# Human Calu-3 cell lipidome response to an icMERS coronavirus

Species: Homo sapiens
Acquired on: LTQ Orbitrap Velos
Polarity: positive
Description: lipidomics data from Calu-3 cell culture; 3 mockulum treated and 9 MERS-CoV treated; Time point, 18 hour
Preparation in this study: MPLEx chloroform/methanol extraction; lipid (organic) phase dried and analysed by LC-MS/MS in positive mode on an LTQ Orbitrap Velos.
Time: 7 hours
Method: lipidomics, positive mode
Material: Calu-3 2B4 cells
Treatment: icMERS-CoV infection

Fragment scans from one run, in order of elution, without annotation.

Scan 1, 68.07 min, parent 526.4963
strong (>30%): 526.4974
weak (<5%): 507.5689 297.3341 269.3032 268.2995

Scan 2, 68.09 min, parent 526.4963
strong (>30%): 526.5597
medium (5-30%): 525.7034

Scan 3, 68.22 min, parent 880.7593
strong (>30%): 605.6268 579.5401
medium (5-30%): 863.7855 581.5467 863.1323
weak (<5%): 553.5795

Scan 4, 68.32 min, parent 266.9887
strong (>30%): 249.2766 169.1195 207.1844
medium (5-30%): 248.2740 209.2360 123.1019 221.2481 239.2753 250.1849 203.1187 231.2036 143.0878 225.1508 155.0413 189.1776 115.0157 161.1435 165.1300

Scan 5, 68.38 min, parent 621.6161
strong (>30%): 603.6943 365.3908 604.6832 309.2208 603.0107 239.1343 297.2948 347.4111 197.0681 579.5362 435.4986 561.5781 183.1555 225.1696 407.4345 211.2300
medium (5-30%): 155.1045 267.3127

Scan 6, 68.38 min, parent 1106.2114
strong (>30%): 553.6109 552.6083 554.6139
medium (5-30%): 296.3313 297.3346
weak (<5%): 555.6155

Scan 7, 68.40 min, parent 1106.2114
strong (>30%): 553.6575 552.9033
medium (5-30%): 554.5383

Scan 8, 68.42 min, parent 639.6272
strong (>30%): 621.7432 622.6818 201.1206 581.3361
medium (5-30%): 579.5660 630.8636 173.0403 583.4539 527.6147 621.0260 551.5714 580.3881 593.4656 605.7119 597.8849 298.3323 313.2700 565.3085

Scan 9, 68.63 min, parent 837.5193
strong (>30%): 463.4951 445.4908
medium (5-30%): 778.6778 339.9987 820.5182
weak (<5%): 819.7664

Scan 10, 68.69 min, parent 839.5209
strong (>30%): 780.7762 465.5648 463.5201 779.7509 445.5111
medium (5-30%): 822.5939 792.7678 821.9075 340.0219 762.6547 341.9665 778.9316
weak (<5%): 795.7036

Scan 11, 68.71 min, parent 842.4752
strong (>30%): 184.0731 842.4758
medium (5-30%): 521.4562 495.4405 597.4868 625.5177 569.4559 203.1793 451.4138 95.0852
weak (<5%): 109.1011 119.0854 313.2520 571.4726 257.2111 133.1010 285.2416

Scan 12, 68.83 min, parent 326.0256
strong (>30%): 266.0061 267.0349 308.1913
medium (5-30%): 309.2279 268.2289 251.0948
weak (<5%): 290.2375

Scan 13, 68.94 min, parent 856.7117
strong (>30%): 183.9861
medium (5-30%): 839.8367 839.1196 798.7280 509.6227 771.8132 715.7898 797.7839
weak (<5%): 611.7141 535.4982

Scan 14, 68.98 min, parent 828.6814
strong (>30%): 183.9644
medium (5-30%): 810.7861 811.6745 555.7332 768.6115 769.7375 392.3149 687.7653 575.2997

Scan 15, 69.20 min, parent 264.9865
strong (>30%): 222.9767 223.9779 264.9868
medium (5-30%): 224.9787
weak (<5%): 221.9925

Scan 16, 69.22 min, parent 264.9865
strong (>30%): 247.1833
medium (5-30%): 163.0948 205.0858 207.1271 123.0296 97.1360 151.0962 206.0762
weak (<5%): 149.0590 219.1518 237.2567

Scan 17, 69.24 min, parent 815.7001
strong (>30%): 183.9396 797.7863
medium (5-30%): 477.4370 755.7104 799.8726
weak (<5%): 757.8981

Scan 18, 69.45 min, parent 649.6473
strong (>30%): 393.4007 375.4619 297.2404 239.1527 631.5655 337.4196 253.2057 197.1567
medium (5-30%): 169.1259 183.1886 211.0791 225.1683 607.6787 281.2735 267.2357 155.0291 407.4412 141.0090

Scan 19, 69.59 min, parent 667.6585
strong (>30%): 649.6405 650.6727 611.5759
medium (5-30%): 609.9164 311.2910 415.3274 608.9688 607.7906 603.7885 651.6731 573.4385 624.6691 575.6837 283.2998 313.1965 543.6375 615.7690 479.5103

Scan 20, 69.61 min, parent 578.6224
strong (>30%): 561.5565 560.5909 265.2315 266.2714
medium (5-30%): 239.2443 504.6758 524.5156

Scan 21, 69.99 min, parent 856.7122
strong (>30%): 183.9929
medium (5-30%): 838.8685 600.6431 602.6274 574.5721 573.6017 599.6691 601.7044 837.9528
weak (<5%): 628.6694

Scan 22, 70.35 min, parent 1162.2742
strong (>30%): 581.7787 580.8577 582.7141

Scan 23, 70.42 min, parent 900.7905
strong (>30%): 883.8018 627.5735 626.5786 578.5841
medium (5-30%): 882.8295 579.5572 552.5601 553.5391 577.5766 551.5420 625.5779 601.6335 313.2192 314.2360 600.5547
weak (<5%): 865.8057 599.5588

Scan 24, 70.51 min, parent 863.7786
strong (>30%): 845.6235 846.8287 551.5015 604.5638 533.5273 313.2585 589.6129 565.6673 590.7103 569.6135 578.6312 564.5401 563.6465 576.5771
medium (5-30%): 553.6188 807.7791 507.6070 607.4997

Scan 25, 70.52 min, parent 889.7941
strong (>30%): 313.2539 95.0858 533.4747 551.4761 700.3866 623.4142 728.1685 141.8205 615.7935 603.7496 215.0491

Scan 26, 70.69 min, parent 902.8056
strong (>30%): 603.6193 602.6619 885.8605 604.6103 601.6742 605.6154
medium (5-30%): 884.9101 867.9647 578.6373 579.6266 577.6324
weak (<5%): 629.6392 628.6310

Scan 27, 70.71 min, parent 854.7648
strong (>30%): 184.0729 599.4921
medium (5-30%): 577.5102 576.5057 598.4904 550.4888 573.4753 572.4745 551.4930 578.5211 579.5201 185.0787 600.5059 601.5128 571.4616 573.2891 680.9941 439.8085

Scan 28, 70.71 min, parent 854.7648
strong (>30%): 598.5844 510.6517 509.5570 838.8788 599.5808 572.5613 600.6013
medium (5-30%): 597.6585 573.6050 571.5881 601.5636 574.6506 610.6377 837.9896 575.5798 626.6719 183.9912 596.5255

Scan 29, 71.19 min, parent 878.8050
strong (>30%): 578.6028 579.5601 605.5782 604.6064 577.6016
medium (5-30%): 861.8482 603.5903

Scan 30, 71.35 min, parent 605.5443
strong (>30%): 265.2643 266.2584
medium (5-30%): 321.3179 267.2666 247.2460 322.3047 530.6005 531.6006 340.3386 248.2223 339.3225 341.3613 135.0641 149.0889 293.3245 323.3028 548.6097 151.0748

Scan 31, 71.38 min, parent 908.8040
strong (>30%): 563.5947 891.7693 625.5641
medium (5-30%): 651.5834 626.5623 609.5185 649.5460
weak (<5%): 311.2347

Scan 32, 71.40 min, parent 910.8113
strong (>30%): 893.8610 564.6127 565.5900 627.5995 626.6032 563.5935 653.6356
medium (5-30%): 625.5939 652.6566 892.9155 628.6100 611.6060 610.6036 654.6893 313.2097 579.7026 651.6945 605.6708

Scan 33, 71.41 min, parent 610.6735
strong (>30%): 592.0447
medium (5-30%): 353.7235

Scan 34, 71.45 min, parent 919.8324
strong (>30%): 807.6795 184.0727 863.7440 311.2373 312.2398 317.2841 881.7023 669.8629 128.8298 440.7357 137.0973 578.3191 486.9061 164.9349 167.1039 384.3459
medium (5-30%): 826.1512 186.9204

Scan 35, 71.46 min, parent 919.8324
strong (>30%): 577.6390 901.9226 635.6951 863.9614 590.6730 620.7501 591.7473 619.7294 902.9880 636.6442 603.6700 650.7189 859.8199 637.7253 901.2298 605.7233 649.6297
medium (5-30%): 312.2220

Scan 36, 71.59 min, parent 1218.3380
strong (>30%): 609.7940 608.8619 610.7404

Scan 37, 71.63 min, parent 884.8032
strong (>30%): 868.8883 538.6145
medium (5-30%): 537.6130 612.6454 868.0754 611.6653 626.6553
weak (<5%): 601.6094

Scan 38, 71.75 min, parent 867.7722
strong (>30%): 537.5800 611.5909
medium (5-30%): 627.6224 625.5955 313.2514 593.6090 566.5739 849.8331 594.6296 579.5754 580.6146 567.5945 565.6102 568.5821
weak (<5%): 369.2639

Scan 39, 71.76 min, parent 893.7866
strong (>30%): 563.5928 611.5829
medium (5-30%): 651.6116 593.6268 653.5859 313.2528 594.6053 875.8647 592.5947 876.8432 637.6832 606.6012 591.5990
weak (<5%): 619.6299 579.5800 605.6247 620.6841

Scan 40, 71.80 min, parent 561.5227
strong (>30%): 307.3220 289.2903
medium (5-30%): 135.0193 543.6344 163.1577 149.0471 123.0106 177.0929 295.3262 137.0993 121.0371 219.1859 205.1679 151.1217 237.2386 179.1755 207.1677 233.2823

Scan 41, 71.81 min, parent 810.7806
strong (>30%): 537.5303 793.7564 536.5464 565.5638 564.5408
medium (5-30%): 551.5294 539.5285 793.0115 538.5261 535.5203 511.5248 510.5070 509.4752 523.5651 550.4567 751.6523 563.6202 791.8445

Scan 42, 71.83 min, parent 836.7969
strong (>30%): 563.6183 537.5654 565.6288 551.5813 819.8510 577.5984
medium (5-30%): 591.6271 549.5508 536.6030 564.6362 818.9286 535.4835 562.5856 184.1374
weak (<5%): 550.5699 777.7750 523.5989 579.6880

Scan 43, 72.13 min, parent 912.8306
strong (>30%): 895.8509 566.5856 563.5793 567.6113
medium (5-30%): 613.5914 565.5877 655.5842 627.5790 653.5872 654.5973 639.6392 895.1932
weak (<5%): 626.5827 629.5947

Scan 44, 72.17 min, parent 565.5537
strong (>30%): 309.3027 281.2202 547.5424 169.1138 291.2799
medium (5-30%): 325.3917 548.4507 297.3092 183.1546 155.0771 239.2412 141.0482 127.0552 507.4023 113.1026 137.1677 267.1787 505.3209

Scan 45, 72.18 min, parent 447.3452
strong (>30%): 289.0722 141.0350
medium (5-30%): 307.1457 85.0404 99.0249 148.9623

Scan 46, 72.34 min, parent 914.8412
strong (>30%): 897.8262
medium (5-30%): 566.6512 567.6422 565.6317 641.6757 613.6654 612.6779
weak (<5%): 640.6660

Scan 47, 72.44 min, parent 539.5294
strong (>30%): 301.3618 300.3344

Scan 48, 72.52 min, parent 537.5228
strong (>30%): 281.2692 225.2541
medium (5-30%): 297.3103 141.0932 155.1707 169.1722 113.1006 520.3247 127.1451 309.3154 239.2345 99.1257 253.3200 137.1598 519.6732
weak (<5%): 165.1922

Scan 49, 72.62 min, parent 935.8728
strong (>30%): 635.6281 634.6574 636.6200 633.6415 607.5748 606.5895 605.5869 918.8743 608.5847 661.6326 579.5638 632.6302
medium (5-30%): 662.6468 578.5735 580.5732 604.5729 917.9093 660.6554

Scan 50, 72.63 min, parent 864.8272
strong (>30%): 591.6182 565.5888 577.6083 563.5768 847.8535
medium (5-30%): 551.5438 579.6602 590.7122 566.6788 605.6201 567.6065 846.6420 593.6543 589.8607 564.6917 538.7455 743.5813
weak (<5%): 578.5551

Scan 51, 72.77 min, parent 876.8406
strong (>30%): 577.5380 603.5892
medium (5-30%): 859.8224 605.5931 575.5528

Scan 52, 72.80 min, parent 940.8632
strong (>30%): 923.8558 591.6281
medium (5-30%): 594.6633 595.6291 641.6428 593.6280 667.6577 653.6362 655.7003
weak (<5%): 639.6267

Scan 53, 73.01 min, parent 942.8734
strong (>30%): 925.9202
medium (5-30%): 594.6597 595.6439 925.2858 593.6678 641.6709 669.6854 643.6609 640.6639

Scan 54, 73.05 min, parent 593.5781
strong (>30%): 309.2735 310.2690 308.3197 337.3701 183.1345 307.3817
medium (5-30%): 254.2265 281.2499 197.0883 253.2048 292.2580 141.0847 575.6212 325.3603 169.1551 291.2845 324.3846 155.0423

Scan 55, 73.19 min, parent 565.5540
strong (>30%): 309.3569 253.2328 297.3418 169.2000
medium (5-30%): 281.3500 141.0838 155.1097 547.6403 239.2683 225.2680 137.0853 183.1412 127.0424 325.4009 548.6354 113.0579 211.2603 125.1025

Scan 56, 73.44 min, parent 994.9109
strong (>30%): 977.9593 647.6938
medium (5-30%): 976.9567 721.6626 611.5760 625.5764

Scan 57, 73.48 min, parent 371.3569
strong (>30%): 353.2605 244.1884 259.2603 245.2633 313.9808 261.2238 204.1112 355.0405 147.1164 162.0585 329.1104 235.2839 234.2383 136.0521 275.3122 289.3017 205.2278 190.1851

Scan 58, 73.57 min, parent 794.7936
strong (>30%): 479.5316 507.5928 353.3730 325.3172 451.4950 381.3913 423.4694 535.6866 409.4376
medium (5-30%): 339.4201 465.5005 521.5741 297.2223 367.3888 395.3935 777.8029 776.8233 549.6623

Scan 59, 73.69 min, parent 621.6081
strong (>30%): 365.4037 604.7232 603.6201 347.4156 309.3645 364.4313 337.3905 281.2644 297.2994 392.4628 183.1609 155.1329 169.1153 211.2634 239.2648
medium (5-30%): 561.6519 141.1082 282.3072

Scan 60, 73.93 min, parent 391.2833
strong (>30%): 148.9724 279.1459
medium (5-30%): 113.0519 166.9881 261.0128 71.0501 373.3932

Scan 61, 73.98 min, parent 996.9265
strong (>30%): 980.0402 649.7656
medium (5-30%): 979.1451 647.6606 675.7913 939.1409 723.8238 737.9221
weak (<5%): 611.7661 937.8649 652.0417 909.0605

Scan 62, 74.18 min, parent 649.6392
strong (>30%): 393.4826 375.3977 632.7424 631.6899 391.4419 374.4630
medium (5-30%): 593.4722 183.1820 337.3237 239.2931 364.4250 373.3382 365.4289

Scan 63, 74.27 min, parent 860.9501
strong (>30%): 860.9515
medium (5-30%): 184.0728
weak (<5%): 548.6063 97.1013 336.1263 541.3544 496.2577 732.7309 459.4731 191.8745 188.1987 770.6173 682.7137 97.9086 605.7038 843.1198 338.8549

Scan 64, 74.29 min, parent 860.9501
strong (>30%): 844.0383
medium (5-30%): 843.0507

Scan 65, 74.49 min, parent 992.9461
strong (>30%): 693.8383 691.7463 690.7446 719.8189 606.6371 578.6702 607.6780 692.7773 975.9236 579.6304 974.9622 719.1911 705.8354 689.7764
medium (5-30%): 605.6582 577.6542 711.8220 664.9283

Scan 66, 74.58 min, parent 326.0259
strong (>30%): 266.9891 224.9786 266.0050

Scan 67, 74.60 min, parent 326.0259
strong (>30%): 265.9953 266.9634 308.1942
medium (5-30%): 309.2605 307.3532 291.3064 273.2874 250.9436
weak (<5%): 268.1819 233.1710

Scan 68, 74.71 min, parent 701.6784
strong (>30%): 419.4437 683.7690 401.4476 373.4421
medium (5-30%): 684.7245 233.2820 247.3085 363.4403 365.4279 641.5477 307.3752 163.1209 685.6552 205.1478 666.5533 207.2085 289.2853 321.3813

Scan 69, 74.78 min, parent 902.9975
strong (>30%): 902.9950
medium (5-30%): 603.5346 184.0746 590.6654
weak (<5%): 265.2522 661.7580 563.9333 883.5224 628.1052 376.2262 634.2366 759.0410 627.7421 528.3140 190.1357 145.9360 448.9148 596.9989

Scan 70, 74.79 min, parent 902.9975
strong (>30%): 885.9741 603.5808
medium (5-30%): 884.9229 666.9398
weak (<5%): 843.8846 884.1187

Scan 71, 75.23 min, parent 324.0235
strong (>30%): 306.2503 265.0276 264.2036
medium (5-30%): 305.3348 266.0321 307.2643 289.2242 234.2920 288.2513 212.1865
weak (<5%): 227.1510

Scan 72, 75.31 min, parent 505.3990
strong (>30%): 487.4853 488.4575
medium (5-30%): 447.4317 496.8697 445.4309 463.5185 497.5666 432.4065 489.4678 258.2458 461.8286 277.0522 323.3244 248.1841
weak (<5%): 482.5011 305.2562 339.3362 169.0091

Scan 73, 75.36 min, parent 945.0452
strong (>30%): 927.9426 926.8766

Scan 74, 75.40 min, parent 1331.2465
strong (>30%): 1313.3745 1314.5332 1232.5348 1158.4210 665.7561 664.8890
medium (5-30%): 832.0261 666.7802 967.7395 625.6620 1054.2469 663.6498 918.1751 566.2745 699.9198 983.2360 1288.6821 778.2341
